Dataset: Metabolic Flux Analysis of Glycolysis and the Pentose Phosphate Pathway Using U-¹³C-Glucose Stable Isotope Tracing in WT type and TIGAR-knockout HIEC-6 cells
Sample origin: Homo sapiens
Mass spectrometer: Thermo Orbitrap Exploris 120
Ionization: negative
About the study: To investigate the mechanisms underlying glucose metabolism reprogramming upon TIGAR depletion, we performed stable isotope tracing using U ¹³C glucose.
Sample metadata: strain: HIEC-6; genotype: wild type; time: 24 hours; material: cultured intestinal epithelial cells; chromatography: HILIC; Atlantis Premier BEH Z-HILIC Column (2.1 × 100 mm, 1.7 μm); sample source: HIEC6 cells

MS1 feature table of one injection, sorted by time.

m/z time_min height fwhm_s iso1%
737.2103 2.14 2.9e5 3 -
234.0070 2.14 2.3e5 5 -
526.1653 2.14 2.0e5 4 28
274.9765 2.14 2.0e5 6 -
236.1054 2.14 1.9e5 5 -
115.9207 2.15 1.7e6 2 -
445.0915 2.15 1.2e6 4 -
117.9287 2.15 8.8e5 25 -
203.0866 2.15 7.5e5 4 -
319.9616 2.15 5.2e5 5 -
738.2089 2.15 3.9e5 3 -
99.9258 2.15 3.8e5 4 -
281.0104 2.15 3.3e5 6 -
820.2120 2.15 3.2e5 3 53
330.0959 2.15 2.6e5 3 -
427.1187 2.15 2.5e5 3 -
101.9338 2.15 2.4e5 3 -
141.9286 2.15 2.4e5 8 -
620.1966 2.15 2.4e5 4 51
819.2133 2.15 2.1e5 3 -
72.0091 2.15 1.3e6 4 -
385.0703 2.15 5.0e5 4 27
296.9367 2.15 4.1e5 4 -
195.9059 2.15 4.0e5 4 -
447.0861 2.15 3.4e5 4 -
201.9966 2.15 3.3e5 3 -
341.0314 2.16 1.3e6 7 -
142.9250 2.16 9.3e5 7 -
209.1547 2.16 6.0e5 6 16
367.1065 2.16 6.0e5 4 16
449.0637 2.16 5.2e5 3 -
538.1936 2.16 4.5e5 3 37
299.0210 2.16 4.0e5 6 16
256.9659 2.16 2.2e5 6 -
316.8901 2.16 2.2e5 6 28
714.1554 2.16 1.9e5 5 -
553.1501 2.16 1.9e5 3 -
134.8947 2.16 1.8e6 3 -
280.0125 2.16 1.1e6 5 15
222.0303 2.16 6.7e5 6 -
